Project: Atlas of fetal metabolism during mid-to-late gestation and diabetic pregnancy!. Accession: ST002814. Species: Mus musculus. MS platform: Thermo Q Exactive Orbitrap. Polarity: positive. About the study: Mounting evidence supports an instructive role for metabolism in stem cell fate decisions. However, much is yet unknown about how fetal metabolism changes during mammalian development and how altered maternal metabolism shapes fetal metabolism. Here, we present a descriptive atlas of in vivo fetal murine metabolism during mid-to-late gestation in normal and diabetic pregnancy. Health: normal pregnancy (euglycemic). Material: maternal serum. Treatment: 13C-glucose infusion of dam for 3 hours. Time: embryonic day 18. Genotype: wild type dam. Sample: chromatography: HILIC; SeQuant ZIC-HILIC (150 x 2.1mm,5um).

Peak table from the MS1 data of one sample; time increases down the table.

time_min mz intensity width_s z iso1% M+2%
5.76 245.0151 6.3e4 34 - - -
5.76 130.1246 4.8e4 22 - - -
5.76 170.1171 4.7e4 19 - - -
5.76 270.0725 3.8e4 16 - - -
5.76 170.1496 3.7e4 34 - - -
5.76 504.1343 3.1e4 13 - - -
5.76 257.0730 3.0e4 13 - - -
5.76 478.1440 2.3e4 16 - - -
5.76 467.0407 2.3e4 16 - - -
5.76 199.1685 2.0e4 25 - - -
5.81 173.0914 1.4e5 47 - - -
5.81 337.1588 7.8e4 28 - - -
5.81 245.1484 7.2e4 22 - - -
5.81 320.1589 4.6e4 13 - - -
5.81 350.1537 3.2e4 13 - - -
5.81 394.0908 3.1e4 16 - - -
5.81 272.1323 1.7e4 13 - - -
5.87 116.0864 3.3e5 29 - - -
5.87 116.0642 2.8e5 29 - - -
5.87 160.0963 2.6e5 46 - - -
5.87 250.1385 1.4e5 16 - - -
5.87 262.1383 6.2e4 16 - - -
5.87 113.1076 5.4e4 16 - - -
5.87 227.0782 4.4e4 22 - - -
5.87 276.1252 4.3e4 28 - - -
5.87 523.2586 2.7e4 13 - - -
5.87 302.1583 2.0e4 19 - - -
5.92 116.0806 3.0e5 19 - - -
5.92 968.8025 7.9e4 38 - - -
5.92 90.0916 6.0e4 19 - - -
5.92 309.1463 5.9e4 28 - - -
5.92 968.2524 5.8e4 31 - - -
5.92 381.1782 4.0e4 22 - - -
5.92 360.0775 3.9e4 16 - - -
5.92 244.0783 3.6e4 53 - - -
5.92 498.2784 3.1e4 25 - - -
5.92 133.0966 3.0e4 19 - - -
5.92 420.0873 3.0e4 16 - - -
5.92 184.0597 2.3e4 28 - - -
5.92 249.1202 2.1e4 12 - - -
5.97 731.2369 2.3e5 25 1 52 -
5.97 211.1045 1.6e5 19 - - -
5.97 117.0870 1.4e5 25 - - -
5.97 354.2007 1.1e5 32 1 22 -
5.97 133.1012 1.0e5 32 - - -
5.97 382.1244 6.9e4 16 - - -
5.97 227.1380 6.2e4 22 - - -
5.97 160.0339 5.4e4 22 - - -
5.97 234.1429 4.0e4 16 - - -
5.97 174.1482 4.0e4 32 - - -
5.97 253.1148 3.4e4 12 - - -
5.97 115.0830 3.2e4 19 - - -
5.97 230.1324 3.0e4 22 - - -
5.97 277.0883 2.5e4 16 - - -
5.97 288.1539 2.4e4 16 - - -
5.97 207.1231 1.9e4 22 - - -
5.97 169.1328 1.7e4 19 - - -
6.02 116.0880 4.2e5 16 - - -
6.02 116.0760 4.1e5 25 1 15 -
6.02 116.0775 2.4e5 19 - - -
6.02 971.6994 9.9e4 22 1 36 -
6.02 968.9155 9.5e4 35 - - -
6.02 286.1747 8.7e4 35 - - -
6.02 187.1433 7.3e4 22 - - -
6.02 157.0967 5.8e4 32 - - -
6.02 255.1327 5.0e4 19 - - -
6.02 154.0259 3.9e4 19 - - -
6.02 152.0702 2.5e4 25 - - -
6.02 165.1129 2.3e4 75 - - -
6.02 186.1482 2.0e4 13 - - -
6.02 195.0732 1.9e4 19 - - -
6.02 72.0726 1.9e4 22 - - -
6.07 90.0552 3.8e5 29 - - -
6.07 116.0785 3.5e5 19 - - -
6.07 116.0614 2.8e5 22 - - -
6.07 970.4751 2.7e5 48 1 23 -
6.07 116.1021 2.7e5 32 - - -
6.07 123.0438 1.6e5 25 - - -
6.07 226.0441 1.5e5 25 - - -
6.07 971.0316 1.4e5 35 - - -
6.07 133.0764 1.2e5 19 - - -
6.07 182.1063 1.1e5 16 - - -
6.07 297.1432 1.1e5 19 - - -
6.07 133.0195 1.1e5 19 - - -
6.07 134.0574 9.0e4 29 - - -
6.07 133.0550 8.9e4 19 - - -
6.07 182.0152 8.5e4 25 - - -
6.07 190.1429 6.4e4 19 - - -
6.07 133.0656 6.3e4 29 - - -
6.07 117.0770 6.1e4 35 - - -
6.07 968.1415 6.0e4 19 - - -
6.07 290.1583 5.9e4 22 - - -
6.07 969.2489 5.2e4 41 - - -
6.07 873.5267 5.0e4 32 - - -
6.07 873.7262 4.7e4 25 - - -
6.07 874.3283 3.4e4 41 - - -
6.07 182.0477 3.2e4 19 - - -
6.07 115.0176 2.9e4 22 - - -
6.07 248.0802 2.1e4 16 - - -
6.13 970.3640 3.1e5 35 1 27 -
6.13 116.0628 2.7e5 35 - - -
6.13 970.2528 2.6e5 32 - - -
6.13 162.1329 2.3e5 13 - - -
6.13 204.0623 2.2e5 22 - - -
6.13 970.8089 2.0e5 35 1 47 -
6.13 250.0499 2.0e5 54 - - -
6.13 116.0597 1.9e5 32 - - -
6.13 147.0435 1.7e5 22 - - -
6.13 119.0488 1.6e5 22 - - -
6.13 970.9202 1.6e5 38 1 50 -
6.13 254.1224 1.2e5 25 - - -
6.13 265.1130 9.2e4 19 - - -
6.13 171.0159 7.7e4 22 - - -
6.13 219.1329 7.5e4 35 - - -
6.13 797.2467 7.4e4 25 1 50 -
6.13 748.2260 7.2e4 32 1 65 -
6.13 220.0362 7.2e4 19 - - -
6.13 363.1534 6.9e4 19 - - -
6.13 876.4323 5.8e4 45 - - -
6.13 445.1628 4.3e4 35 - - -
6.13 117.0693 4.3e4 22 - - -
6.13 236.0721 3.8e4 48 - - -
6.13 225.0860 3.7e4 22 - - -
6.13 212.0732 3.0e4 16 - - -
6.13 327.1464 2.7e4 16 - - -
6.13 150.1119 2.1e4 25 - - -
6.18 314.1331 3.0e5 19 1 13 -
6.18 161.0915 2.3e5 22 - - -
6.18 162.0553 2.1e5 16 - - -
6.18 279.0997 1.2e5 25 - - -
6.18 133.0784 9.3e4 25 - - -
6.18 182.1091 9.2e4 16 - - -
6.18 182.0557 8.9e4 19 - - -
6.18 968.3575 8.7e4 41 3 133 -
6.18 182.1462 8.3e4 29 - - -
6.18 133.0559 8.1e4 19 - - -
6.18 875.0316 4.6e4 32 - - -
6.18 875.2321 4.5e4 41 - - -
6.18 183.0774 4.5e4 25 - - -
6.18 366.1291 3.4e4 16 - - -
6.18 874.1264 3.2e4 22 - - -
6.18 180.0682 3.0e4 19 - - -
6.18 177.0241 2.6e4 16 - - -
6.18 212.1144 2.4e4 16 - - -
6.24 162.1043 3.5e5 16 - - -
6.24 162.1655 3.1e5 19 1 8 -
6.24 393.1670 1.5e5 26 1 16 -
6.24 162.1023 1.3e5 19 - - -
6.24 236.1230 1.2e5 26 - - -
6.24 182.0534 1.0e5 25 - - -
6.24 874.8330 8.1e4 19 2 65 -
6.24 876.6333 8.0e4 29 - - -
6.24 182.0906 6.0e4 19 - - -
6.24 175.0572 5.7e4 26 - - -
6.24 972.0347 5.6e4 19 3 147 -
6.24 231.0618 3.9e4 13 - - -
6.24 877.1367 3.7e4 32 - - -
6.29 970.5859 2.9e5 32 1 45 17
6.29 163.1091 2.5e5 19 - - -
6.29 970.6969 2.5e5 38 - - -
6.29 188.0345 2.3e5 16 - - -
6.29 970.1418 1.7e5 35 1 65 43
6.29 968.4723 1.4e5 35 - - -
6.29 365.1723 1.0e5 16 - - -
6.29 971.2542 8.3e4 35 3 158 -
6.29 876.2318 5.4e4 28 2 119 -
6.29 161.1298 5.4e4 19 - - -
6.29 972.4795 5.2e4 29 3 90 -
6.29 219.1735 4.4e4 146 - - -
6.29 102.0915 3.6e4 109 - - -
6.29 311.0200 3.5e4 44 - - -
6.29 208.1901 2.4e4 25 - - -
6.34 162.1176 3.4e5 16 - - -
6.34 162.0911 3.4e5 26 1 13 -
6.34 162.0866 3.0e5 22 1 15 -
6.34 160.1541 1.7e5 13 - - -
6.34 162.0836 1.6e5 22 - - -
6.34 224.1120 1.5e5 26 - - -
6.34 160.0787 1.4e5 16 - - -
6.34 968.5816 1.0e5 48 - - -
6.34 160.1122 9.6e4 29 - - -
6.34 875.4322 9.3e4 19 2 83 -
6.34 162.1235 7.8e4 26 - - -
6.34 206.0440 7.6e4 32 - - -
6.34 969.1405 6.2e4 29 - - -
6.34 160.1383 6.2e4 19 - - -
6.34 175.1318 6.0e4 16 - - -
6.34 875.1313 5.8e4 25 2 118 -
6.34 202.0814 5.7e4 19 - - -
6.34 202.0703 5.4e4 13 - - -
6.34 876.3331 5.4e4 38 2 156 -
6.34 877.0352 5.2e4 22 - - -
6.34 213.0838 5.0e4 19 - - -
6.34 414.2246 4.8e4 13 - - -
6.34 122.0957 4.8e4 29 - - -
6.34 149.0261 4.5e4 13 - - -
6.34 875.5295 4.4e4 16 2 120 -
6.34 204.0085 4.1e4 13 - - -
6.34 122.0452 4.0e4 19 - - -
6.34 973.7018 4.0e4 38 - - -
6.34 225.1201 3.9e4 16 - - -
6.34 873.6274 3.9e4 29 - - -
6.34 261.1200 3.6e4 41 - - -
6.34 377.1390 3.5e4 16 - - -
6.34 134.0444 3.3e4 19 - - -
6.34 175.1676 3.0e4 16 - - -
6.34 112.0757 2.9e4 19 - - -
6.34 181.0074 1.9e4 22 - - -
6.39 144.1015 2.9e5 22 - - -
6.39 247.1279 1.8e5 19 - - -
6.39 876.5349 1.2e5 19 - - -
6.39 876.9362 8.7e4 16 - - -
6.39 385.1270 7.8e4 19 - - -
6.39 386.1938 7.2e4 13 - - -
6.39 213.0629 6.8e4 22 - - -
6.39 260.1229 5.2e4 47 - - -
6.39 146.9799 3.9e4 38 - - -
6.39 344.1323 3.1e4 19 - - -
6.39 874.2266 2.6e4 22 2 164 -
6.45 260.0730 1.0e5 22 - - -
6.45 220.0808 9.0e4 37 - - -
6.45 286.1185 5.5e4 19 - - -
6.45 175.0811 5.0e4 16 - - -
6.45 174.0326 4.8e4 69 - - -
6.45 858.4273 4.3e4 13 - - -
6.45 378.1379 3.7e4 13 - - -
6.45 250.0733 3.6e4 22 - - -
6.45 215.1382 3.6e4 26 - - -
6.45 382.1990 3.1e4 22 - - -
6.45 116.1433 2.9e4 13 - - -
6.45 874.5346 2.8e4 48 - - -
6.45 104.0589 2.5e4 32 - - -
6.45 304.2468 1.9e4 16 - - -
6.50 148.0600 2.2e5 40 - - -
6.50 276.1431 7.3e4 19 - - -
6.50 876.1324 6.5e4 22 - - -
6.50 147.0219 5.9e4 22 - - -
6.50 915.5918 5.7e4 22 - - -
6.50 129.0656 4.7e4 16 - - -
6.50 133.0968 4.2e4 26 - - -
6.50 274.1094 4.2e4 25 - - -
6.50 276.1543 4.0e4 19 - - -
6.50 281.1629 3.5e4 19 - - -
6.50 104.0425 3.5e4 25 - - -
6.50 190.1181 3.0e4 16 - - -
6.50 266.1223 2.0e4 22 - - -
6.56 419.1366 9.4e4 19 - - -
6.56 192.1225 7.7e4 26 - - -
6.56 342.2008 6.0e4 16 - - -
6.56 221.0177 5.0e4 19 - - -
6.56 915.5222 4.0e4 25 - - -
6.61 163.0530 3.0e5 65 - - -
6.61 315.1571 2.7e5 26 1 13 -
6.61 149.1280 2.0e5 19 - - -
6.61 262.1276 1.1e5 16 - - -
6.61 440.2039 9.1e4 45 - - -
6.61 247.0570 5.9e4 19 - - -
6.61 334.1383 4.7e4 13 - - -
6.61 216.0624 4.4e4 16 - - -
6.61 402.1037 4.3e4 12 - - -
6.61 808.1100 2.9e4 19 - - -
6.61 259.1990 2.9e4 19 - - -
6.61 180.1588 1.9e4 45 - - -
6.66 264.1080 3.9e5 16 - - -
6.66 127.0498 3.6e5 16 - - -
6.66 413.0956 3.2e5 19 1 13 -
6.66 199.0360 2.3e5 22 - - -
6.66 286.1386 2.0e5 25 1 20 -
6.66 361.1702 1.2e5 16 - - -
6.66 435.0774 8.0e4 13 - - -
6.66 351.1569 7.9e4 16 - - -
6.66 389.1149 5.7e4 30 - - -
6.66 858.4918 5.6e4 22 - - -
6.66 190.0493 3.7e4 25 - - -
6.66 277.0883 3.1e4 19 - - -
6.66 230.1014 2.5e4 54 - - -
6.71 205.0677 4.3e5 21 1 14 -
6.71 168.0763 2.7e5 19 - - -
6.71 363.0644 2.1e5 13 - - -
6.71 248.1120 1.3e5 15 - - -
6.71 211.0878 1.2e5 15 - - -
6.71 313.9821 1.0e5 13 - - -
6.71 259.1393 8.9e4 12 - - -
6.71 259.1032 8.5e4 16 - - -
6.71 238.0913 8.4e4 31 - - -
6.71 315.0785 7.8e4 25 - - -
6.71 272.1330 7.0e4 13 - - -
6.71 275.1225 6.8e4 19 - - -
6.71 328.1126 6.4e4 13 - - -
6.71 240.0350 5.7e4 13 - - -
6.71 212.1079 5.2e4 25 - - -
6.71 318.9376 4.2e4 16 - - -
6.71 383.2020 4.2e4 19 - - -
6.71 210.0610 4.1e4 13 - - -
6.71 220.1171 3.5e4 13 - - -
6.71 199.1687 2.7e4 25 - - -
6.77 122.0268 4.0e5 27 - - -
6.77 102.1279 2.6e5 18 - - -
6.77 176.1276 1.8e5 18 - - -
6.77 206.1325 1.2e5 15 - - -
6.77 193.0943 1.1e5 21 - - -
6.77 256.1017 9.1e4 15 - - -
6.77 304.0851 7.8e4 12 - - -
6.77 276.1179 7.6e4 18 - - -
6.77 202.0678 6.9e4 15 - - -
6.77 212.0533 6.4e4 31 - - -
6.77 124.8971 4.8e4 13 - - -
6.77 208.0882 4.1e4 12 - - -
6.77 332.1324 4.1e4 12 - - -
6.77 384.1484 4.0e4 24 - - -
6.77 192.0861 4.0e4 19 - - -
6.77 136.0423 3.4e4 28 - - -
6.82 189.1059 4.3e5 15 - - -
6.82 255.1168 4.2e5 15 1 29 -
6.82 228.1069 4.1e5 15 - - -
6.82 253.1102 3.8e5 15 - - -
6.82 176.0773 3.7e5 15 - - -
6.82 302.0696 3.5e5 15 1 24 -
6.82 116.0454 3.0e5 15 - - -
6.82 254.1135 2.8e5 15 - - -
6.82 165.0753 2.5e5 12 - - -
6.82 287.1340 2.4e5 15 - - -
6.82 212.1296 2.4e5 24 - - -
6.82 210.0966 2.2e5 15 - - -
6.82 261.1369 2.1e5 15 - - -
6.82 212.0129 1.7e5 44 - - -
6.82 198.1276 1.5e5 18 - - -
6.82 76.0397 1.5e5 25 - - -
6.82 263.0680 1.4e5 15 - - -
6.82 257.1235 1.4e5 12 - - -
6.82 198.0231 1.1e5 15 - - -
6.82 669.1771 1.1e5 27 - - -
6.82 186.0959 9.9e4 15 - - -
6.82 219.0968 9.6e4 27 - - -
6.82 282.9402 9.4e4 24 - - -
6.82 301.0732 9.0e4 15 - - -
6.82 160.0478 8.9e4 12 - - -
6.82 442.9814 8.8e4 12 - - -
6.82 129.0544 7.3e4 12 - - -
6.82 209.0915 5.2e4 12 - - -
6.82 212.0776 4.8e4 15 - - -
6.82 298.0997 4.6e4 12 - - -
6.82 173.0804 4.1e4 21 - - -
6.86 304.0989 3.5e5 18 1 31 20
6.86 292.1014 3.3e5 15 - - -
6.86 145.0490 3.3e5 18 - - -
6.86 278.1083 2.5e5 15 - - -
6.86 212.1749 2.5e5 12 - - -
6.86 212.1113 2.2e5 18 - - -
6.86 162.0755 2.2e5 21 - - -
6.86 146.0595 2.2e5 15 - - -
6.86 339.0755 2.1e5 15 - - -
6.86 183.0962 1.9e5 18 - - -
6.86 258.1172 1.6e5 15 1 20 -
6.86 302.1433 1.5e5 12 - - -
6.86 166.0697 1.4e5 12 - - -
6.86 256.1645 1.4e5 43 - - -
6.86 197.0065 1.4e5 21 - - -
6.86 219.0257 1.3e5 24 - - -
6.86 169.0796 1.1e5 18 - - -
6.86 233.0622 1.1e5 21 - - -
6.86 284.9380 1.1e5 21 - - -
6.86 336.0518 1.1e5 15 - - -
6.86 293.0966 1.0e5 24 - - -
6.86 177.0428 1.0e5 12 - - -
6.86 307.0249 1.0e5 30 - - -
6.86 127.0388 9.9e4 15 - - -
6.86 203.0144 9.8e4 21 - - -
6.86 234.0963 9.2e4 18 - - -
6.86 79.2287 9.1e4 12 - - -
6.86 280.1088 9.1e4 12 - - -
6.86 224.0928 9.0e4 12 - - -
6.86 446.0516 8.8e4 12 - - -
6.86 440.9829 8.8e4 15 - - -
6.86 124.0867 8.5e4 92 - - -
6.86 179.0400 8.0e4 15 - - -
6.86 85.0288 7.6e4 15 - - -
6.86 144.0650 6.7e4 21 - - -
6.86 147.0558 6.1e4 12 - - -
6.86 223.0804 6.0e4 12 - - -
6.86 350.1002 5.5e4 15 - - -
6.86 228.1223 5.0e4 47 - - -
6.86 252.1432 4.9e4 30 - - -
6.86 188.0913 4.8e4 18 - - -
6.86 163.0789 4.7e4 15 - - -
6.86 257.1485 4.4e4 72 - - -
6.91 179.0544 3.1e5 15 - - -
6.91 239.1227 2.6e5 12 - - -
6.91 707.0727 2.6e5 15 - - -
6.91 308.0897 2.5e5 27 - - -
6.91 120.0712 2.4e5 15 - - -
6.91 208.0632 2.3e5 21 - - -
6.91 338.0485 2.2e5 15 - - -
6.91 340.0457 1.9e5 15 - - -
6.91 198.0423 1.9e5 12 - - -
6.91 303.1375 1.8e5 12 - - -
6.91 206.0619 1.7e5 30 - - -
6.91 213.0935 1.5e5 34 - - -
6.91 721.0516 1.4e5 15 - - -
6.91 348.0674 1.4e5 15 - - -
